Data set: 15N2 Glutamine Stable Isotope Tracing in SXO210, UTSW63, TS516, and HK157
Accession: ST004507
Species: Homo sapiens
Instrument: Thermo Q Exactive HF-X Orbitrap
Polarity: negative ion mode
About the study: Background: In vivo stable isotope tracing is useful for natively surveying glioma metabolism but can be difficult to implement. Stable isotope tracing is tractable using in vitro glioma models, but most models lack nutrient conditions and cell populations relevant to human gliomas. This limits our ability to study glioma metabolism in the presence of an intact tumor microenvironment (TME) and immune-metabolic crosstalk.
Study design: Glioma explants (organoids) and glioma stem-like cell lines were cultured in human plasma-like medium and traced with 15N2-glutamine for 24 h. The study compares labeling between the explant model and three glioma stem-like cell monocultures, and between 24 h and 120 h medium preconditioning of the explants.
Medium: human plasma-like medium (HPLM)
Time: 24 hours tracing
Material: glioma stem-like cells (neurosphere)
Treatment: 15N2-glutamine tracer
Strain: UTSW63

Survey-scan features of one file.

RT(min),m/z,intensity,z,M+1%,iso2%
9.68,242.051,6.3e4,-,-,-
9.68,276.085,5.3e4,-,-,-
9.68,384.951,4.1e4,-,-,-
9.68,270.935,3.2e4,-,-,-
9.72,137.003,1.3e5,-,-,-
9.72,374.919,3.6e4,-,-,-
9.76,80.012,3.5e4,-,-,-
9.76,181.072,3.0e4,-,-,-
9.78,115.920,3.1e4,-,-,-
9.78,205.052,3.1e4,-,-,-
9.80,152.986,1.1e5,-,-,-
9.80,367.105,3.2e4,-,-,-
9.80,132.946,3.0e4,-,-,-
9.84,305.567,5.4e4,-,-,-
9.84,119.059,4.6e4,-,-,-
9.84,157.050,3.4e4,-,-,-
9.86,611.144,2.7e5,1,46,14
9.86,251.032,4.8e4,-,-,-
9.86,237.091,4.4e4,-,-,-
9.86,260.918,4.2e4,-,-,-
9.86,655.108,3.7e4,-,-,-
9.86,671.083,3.4e4,-,-,-
9.86,112.004,3.1e4,-,-,-
9.86,141.049,3.1e4,-,-,-
9.86,647.916,3.1e4,-,-,-
9.88,338.066,1.4e5,-,-,-
9.88,633.126,8.0e4,-,-,-
9.88,549.939,6.4e4,-,-,-
9.88,170.997,5.9e4,-,-,-
9.88,132.982,3.8e4,-,-,-
9.88,339.063,3.3e4,-,-,-
9.88,276.943,3.2e4,-,-,-
9.90,135.945,5.4e5,-,-,-
9.90,116.928,2.6e5,-,-,-
9.90,305.068,1.2e5,-,-,-
9.90,264.474,7.1e4,-,-,-
9.90,119.036,4.2e4,-,-,-
9.90,88.048,3.4e4,-,-,-
9.90,649.101,3.1e4,-,-,-
9.92,343.994,3.9e5,1,11,-
9.92,587.979,3.3e5,1,26,16
9.92,527.970,2.7e5,-,-,-
9.92,426.022,2.5e5,1,9,-
9.92,549.952,1.2e5,-,-,-
9.92,291.083,1.1e5,-,-,-
9.92,208.065,1.0e5,-,-,-
9.92,119.031,5.1e4,-,-,-
9.92,186.933,3.6e4,-,-,-
9.92,392.903,3.5e4,-,-,-
9.92,307.080,3.2e4,-,-,-
9.92,620.020,3.1e4,-,-,-
9.92,234.913,3.0e4,-,-,-
9.92,236.861,3.0e4,-,-,-
9.92,529.955,3.0e4,-,-,-
9.94,263.475,4.7e5,-,-,-
9.94,293.485,2.3e5,2,20,-
9.94,527.957,1.4e5,-,-,-
9.94,506.985,1.3e5,1,41,-
9.94,241.980,1.3e5,-,-,-
9.94,543.944,1.2e5,-,-,-
9.94,134.047,1.2e5,-,-,-
9.94,565.926,9.5e4,-,-,-
9.94,210.007,8.5e4,-,-,-
9.94,333.971,7.3e4,-,-,-
9.94,263.976,6.7e4,-,-,-
9.94,200.912,6.3e4,-,-,-
9.94,346.055,5.2e4,-,-,-
9.94,625.935,5.1e4,-,-,-
9.94,200.986,4.4e4,-,-,-
9.94,311.469,4.4e4,-,-,-
9.94,262.076,4.3e4,-,-,-
9.94,215.067,3.7e4,-,-,-
9.94,119.037,3.6e4,-,-,-
9.94,294.484,3.4e4,-,-,-
9.94,195.992,3.3e4,-,-,-
9.94,631.943,3.3e4,-,-,-
9.96,609.960,7.1e4,-,-,-
9.96,360.011,5.1e4,-,-,-
9.96,263.973,4.1e4,-,-,-
9.96,94.998,3.7e4,-,-,-
9.96,603.956,3.2e4,-,-,-
9.96,647.929,3.2e4,-,-,-
9.98,204.005,4.9e4,-,-,-
9.98,101.079,3.7e4,-,-,-
9.98,114.936,3.5e4,-,-,-
10.00,236.023,8.3e4,-,-,-
10.00,402.995,3.4e4,-,-,-
10.00,202.907,3.1e4,-,-,-
10.04,137.003,1.7e5,-,-,-
10.06,235.953,1.8e5,-,-,-
10.06,110.940,1.1e5,-,-,-
10.08,292.891,8.6e4,-,-,-
10.08,288.909,7.2e4,-,-,-
10.08,292.946,4.6e4,-,-,-
10.08,227.913,4.5e4,-,-,-
10.08,94.030,3.1e4,-,-,-
10.09,157.999,1.5e5,-,-,-
10.09,310.902,6.7e4,-,-,-
10.09,176.983,5.0e4,-,-,-
10.09,224.839,4.6e4,-,-,-
10.09,326.909,3.4e4,-,-,-
10.13,204.970,1.6e5,-,-,-
10.13,142.929,1.2e5,-,-,-
10.13,302.947,1.1e5,-,-,-
10.13,418.901,3.8e4,-,-,-
10.13,400.924,3.5e4,-,-,-
10.13,87.020,3.2e4,-,-,-
10.15,302.890,8.5e4,-,-,-
10.15,286.916,8.3e4,-,-,-
10.15,313.931,8.0e4,-,-,-
10.15,174.962,4.8e4,-,-,-
10.15,368.919,4.6e4,-,-,-
10.15,174.007,3.0e4,-,-,-
10.17,225.005,1.6e5,-,-,-
10.17,114.936,4.4e4,-,-,-
10.19,139.938,3.5e4,-,-,-
10.19,215.021,3.1e4,-,-,-
10.21,344.958,8.8e4,-,-,-
10.21,278.928,7.0e4,-,-,-
10.21,426.961,4.2e4,-,-,-
10.21,173.001,3.3e4,-,-,-
10.23,116.928,4.2e5,-,-,-
10.23,170.991,5.3e4,-,-,-
10.23,157.994,4.3e4,-,-,-
10.23,119.059,3.3e4,-,-,-
10.23,374.920,3.2e4,-,-,-
10.25,109.004,4.6e5,-,-,-
10.25,76.970,1.9e5,-,-,-
10.25,140.985,6.0e4,-,-,-
10.25,119.010,5.6e4,-,-,-
10.25,172.915,4.1e4,-,-,-
10.27,181.000,1.3e5,-,-,-
10.27,168.948,4.7e4,-,-,-
10.27,80.012,3.2e4,-,-,-
10.29,378.995,4.4e4,-,-,-
10.29,342.036,4.1e4,-,-,-
10.29,157.062,3.2e4,-,-,-
10.31,325.065,5.0e5,1,12,-
10.31,341.039,2.1e5,1,13,-
10.31,347.047,1.9e5,-,-,-
10.31,363.021,1.8e5,1,20,-
10.31,204.989,1.3e5,-,-,-
10.31,326.062,1.1e5,-,-,-
10.31,158.009,9.2e4,-,-,-
10.31,445.024,6.6e4,-,-,-
10.31,429.050,5.3e4,-,-,-
10.31,102.056,3.9e4,-,-,-
10.31,269.212,3.4e4,-,-,-
10.31,460.998,3.2e4,-,-,-
10.31,364.018,3.0e4,-,-,-
10.33,224.836,7.6e4,-,-,-
10.33,340.930,4.6e4,-,-,-
10.33,380.905,3.5e4,-,-,-
10.35,247.057,9.6e4,-,-,-
10.35,226.035,5.5e4,-,-,-
10.35,209.976,4.6e4,-,-,-
10.35,460.989,4.6e4,-,-,-
10.35,130.087,3.7e4,-,-,-
10.35,155.046,3.3e4,-,-,-
10.37,288.949,5.7e5,-,-,-
10.37,286.070,4.7e5,1,10,-
10.37,191.019,4.1e5,1,6,-
10.37,96.009,2.2e5,-,-,-
10.37,210.972,1.5e5,-,-,-
10.37,146.046,1.4e5,-,-,-
10.37,155.004,9.4e4,-,-,-
10.37,445.014,5.6e4,-,-,-
10.37,403.008,5.4e4,-,-,-
10.37,168.987,5.0e4,-,-,-
10.37,171.066,4.5e4,-,-,-
10.37,355.058,4.0e4,-,-,-
10.37,129.038,3.8e4,-,-,-
10.37,338.895,3.2e4,-,-,-
10.37,199.134,3.1e4,-,-,-
10.39,336.898,2.1e5,-,-,-
10.39,287.953,1.6e5,-,-,-
10.39,366.926,1.6e5,-,-,-
10.39,210.008,8.4e4,-,-,-
10.39,423.033,7.4e4,-,-,-
10.39,270.939,6.1e4,-,-,-
10.39,430.863,5.4e4,-,-,-
10.39,342.876,5.4e4,-,-,-
10.39,203.067,4.8e4,-,-,-
10.39,289.949,4.8e4,-,-,-
10.39,171.041,4.1e4,-,-,-
10.39,300.892,3.8e4,-,-,-
10.39,365.930,3.5e4,-,-,-
10.39,132.995,3.4e4,-,-,-
10.39,112.004,3.0e4,-,-,-
10.39,173.082,3.0e4,-,-,-
10.41,343.994,5.8e5,1,9,-
10.41,118.942,5.3e5,-,-,-
10.41,116.928,3.7e5,-,-,-
10.41,200.945,3.6e5,-,-,-
10.41,194.927,3.5e5,-,-,-
10.41,137.940,2.9e5,-,-,-
10.41,232.883,2.4e5,-,-,-
10.41,216.919,2.3e5,-,-,-
10.41,270.925,2.2e5,-,-,-
10.41,354.061,2.0e5,-,-,-
10.41,361.007,2.0e5,-,-,-
10.41,265.148,1.8e5,1,18,-
10.41,260.873,1.7e5,-,-,-
10.41,134.916,1.7e5,-,-,-
10.41,238.891,1.6e5,-,-,-
10.41,312.894,1.3e5,-,-,-
10.41,178.963,1.3e5,-,-,-
10.41,298.922,1.3e5,-,-,-
10.41,292.821,1.2e5,-,-,-
10.41,254.865,1.1e5,-,-,-
10.41,98.964,1.1e5,-,-,-
10.41,218.944,1.1e5,-,-,-
10.41,282.948,1.0e5,-,-,-
10.41,149.009,9.5e4,-,-,-
10.41,358.850,8.9e4,-,-,-
10.41,97.959,8.6e4,-,-,-
10.41,218.905,6.8e4,-,-,-
10.41,194.937,6.7e4,-,-,-
10.41,240.937,5.6e4,-,-,-
10.41,154.918,5.5e4,-,-,-
10.41,232.893,5.1e4,-,-,-
10.41,360.011,4.7e4,-,-,-
10.41,372.971,3.8e4,-,-,-
10.41,217.948,3.6e4,-,-,-
10.41,446.837,3.5e4,-,-,-
10.41,113.035,3.4e4,-,-,-
10.41,196.903,3.3e4,-,-,-
10.43,261.072,4.7e5,1,9,-
10.43,276.847,2.4e5,-,-,-
10.43,200.986,1.8e5,-,-,-
10.43,224.838,6.1e4,-,-,-
10.43,374.824,5.7e4,-,-,-
10.43,79.957,5.2e4,-,-,-
10.43,312.855,5.1e4,-,-,-
10.43,297.152,5.1e4,-,-,-
10.43,339.199,4.5e4,-,-,-
10.43,294.993,4.3e4,-,-,-
10.43,85.999,3.8e4,-,-,-
10.43,367.105,3.7e4,-,-,-
10.43,236.988,3.6e4,-,-,-
10.43,341.999,3.3e4,-,-,-
10.43,254.991,3.1e4,-,-,-
10.43,177.040,3.1e4,-,-,-
10.45,289.067,1.6e5,-,-,-
10.45,311.168,9.7e4,-,-,-
10.45,139.007,8.0e4,-,-,-
10.45,271.057,7.1e4,-,-,-
10.45,256.911,5.1e4,-,-,-
10.45,350.860,5.0e4,-,-,-
10.45,396.865,4.6e4,-,-,-
10.45,323.037,4.3e4,-,-,-
10.45,338.914,3.8e4,-,-,-
10.47,160.025,3.2e4,-,-,-
10.48,138.970,2.9e5,-,-,-
10.48,137.003,2.4e5,-,-,-
10.50,109.004,5.5e5,-,-,-
10.50,96.969,4.5e5,-,-,-
10.54,212.016,3.3e4,-,-,-
10.56,213.989,7.7e4,-,-,-
10.58,232.924,4.4e5,-,-,-
10.58,160.015,1.9e5,-,-,-
10.58,187.026,1.6e5,-,-,-
10.58,220.887,1.2e5,-,-,-
10.58,172.915,4.4e4,-,-,-
10.58,176.983,4.1e4,-,-,-
10.60,155.947,8.2e4,-,-,-
10.60,224.838,4.7e4,-,-,-
10.60,153.981,4.0e4,-,-,-
10.60,173.082,3.8e4,-,-,-
10.62,286.973,8.4e4,-,-,-
10.62,114.936,4.2e4,-,-,-
10.62,418.901,3.7e4,-,-,-
10.62,124.004,3.2e4,-,-,-
10.64,232.979,2.5e5,-,-,-
10.64,233.924,6.8e4,-,-,-
10.66,137.003,2.6e5,-,-,-
10.66,128.010,1.9e5,-,-,-
10.66,440.883,4.3e4,-,-,-
10.68,280.903,3.7e4,-,-,-
10.70,135.945,4.9e5,-,-,-
10.70,172.953,4.4e4,-,-,-
10.70,144.030,3.3e4,-,-,-
10.72,235.953,1.7e5,-,-,-
10.72,286.916,8.7e4,-,-,-
10.72,456.857,4.2e4,-,-,-
10.72,211.939,3.3e4,-,-,-
10.74,180.005,1.3e5,-,-,-
10.74,281.972,6.0e4,-,-,-
10.74,98.967,5.5e4,-,-,-
10.76,173.957,2.8e5,-,-,-
10.76,142.020,1.3e5,-,-,-
10.76,141.020,4.4e4,-,-,-
10.76,234.921,4.4e4,-,-,-
10.76,292.946,4.3e4,-,-,-
10.76,270.935,3.5e4,-,-,-
10.78,135.945,4.7e5,-,-,-
10.78,181.009,2.9e5,-,-,-
10.78,220.944,2.3e5,-,-,-
10.78,504.943,5.3e4,-,-,-
10.78,305.023,3.1e4,-,-,-
10.78,126.002,3.0e4,-,-,-
10.80,251.961,7.9e4,-,-,-
10.80,176.994,6.8e4,-,-,-
10.80,143.991,5.9e4,-,-,-
10.80,384.893,5.4e4,-,-,-
10.80,402.994,4.9e4,-,-,-
10.82,109.004,4.3e5,-,-,-
10.82,482.961,2.6e5,-,-,-
10.82,313.931,8.9e4,-,-,-
10.82,564.951,7.7e4,-,-,-
10.82,483.957,6.5e4,-,-,-
10.82,178.903,3.6e4,-,-,-
10.84,174.954,1.9e5,-,-,-
10.84,288.909,7.0e4,-,-,-
10.84,360.932,5.9e4,-,-,-
10.84,141.019,5.6e4,-,-,-
10.86,162.960,4.1e4,-,-,-
10.86,248.057,4.0e4,-,-,-
10.88,141.048,5.0e4,-,-,-
10.88,339.927,4.3e4,-,-,-
10.88,119.059,4.1e4,-,-,-
10.88,185.082,3.6e4,-,-,-
10.88,378.879,3.4e4,-,-,-
10.88,101.042,3.4e4,-,-,-
10.88,94.030,3.3e4,-,-,-
10.90,326.909,3.1e4,-,-,-
10.90,196.902,3.0e4,-,-,-
10.92,254.961,9.2e4,-,-,-
10.92,157.050,4.2e4,-,-,-
10.92,94.963,3.8e4,-,-,-
10.92,87.047,3.2e4,-,-,-
10.92,310.978,3.2e4,-,-,-
10.93,111.009,3.0e5,-,-,-
10.93,210.931,2.7e5,-,-,-
10.93,154.965,1.2e5,-,-,-
10.93,146.046,1.2e5,-,-,-
10.93,294.993,7.1e4,-,-,-
10.93,92.928,5.6e4,-,-,-
10.93,295.004,3.8e4,-,-,-
10.95,184.938,6.7e4,-,-,-
10.95,216.036,5.7e4,-,-,-
10.95,138.985,4.6e4,-,-,-
10.95,168.999,4.1e4,-,-,-
10.95,103.040,4.0e4,-,-,-
10.95,213.002,4.0e4,-,-,-
10.95,273.010,3.8e4,-,-,-
10.95,189.040,3.8e4,-,-,-
10.95,127.001,3.3e4,-,-,-
10.99,173.009,2.5e5,-,-,-
10.99,116.972,2.1e5,-,-,-
10.99,118.969,7.9e4,-,-,-
10.99,191.023,5.1e4,-,-,-
10.99,173.000,4.2e4,-,-,-
10.99,112.004,3.7e4,-,-,-
11.01,96.969,4.9e5,-,-,-
11.01,217.029,3.1e5,-,-,-
11.01,129.019,1.6e5,-,-,-
11.01,239.077,3.9e4,-,-,-
11.01,132.946,3.5e4,-,-,-
11.01,143.021,3.5e4,-,-,-
11.03,85.029,9.4e4,-,-,-
11.03,119.947,5.0e4,-,-,-
11.05,286.912,1.6e5,-,-,-
11.05,127.999,7.1e4,-,-,-
11.05,119.011,5.0e4,-,-,-
11.05,168.948,3.9e4,-,-,-
11.05,102.056,3.4e4,-,-,-
11.09,137.003,3.8e5,-,-,-
11.09,94.998,3.4e4,-,-,-
11.09,88.048,3.0e4,-,-,-
11.09,199.134,3.0e4,-,-,-
11.11,135.945,4.8e5,-,-,-
11.11,304.078,2.0e5,-,-,-
11.11,116.983,1.5e5,-,-,-
11.11,286.068,9.6e4,-,-,-
11.11,155.004,8.5e4,-,-,-
11.11,320.850,7.0e4,-,-,-
11.11,326.060,6.2e4,-,-,-
11.11,236.105,3.9e4,-,-,-
11.11,227.021,3.8e4,-,-,-
11.11,175.024,3.7e4,-,-,-
11.13,318.848,1.9e5,-,-,-
11.13,164.895,1.5e5,-,-,-
11.13,315.848,1.4e5,-,-,-
11.13,316.847,1.4e5,-,-,-
11.13,312.849,1.1e5,-,-,-
11.13,317.848,8.6e4,-,-,-
11.13,241.870,6.0e4,-,-,-
11.13,141.020,4.1e4,-,-,-
11.13,235.871,3.8e4,-,-,-
11.13,212.079,3.4e4,-,-,-
11.15,236.870,6.2e5,-,-,-
11.15,239.871,5.7e5,-,-,-
11.15,162.893,4.3e5,-,-,-
11.15,160.892,2.7e5,-,-,-
11.15,156.894,2.1e5,-,-,-
11.15,159.893,2.1e5,-,-,-
11.15,161.894,1.5e5,-,-,-
11.15,158.893,1.3e5,-,-,-
11.15,314.847,8.1e4,-,-,-
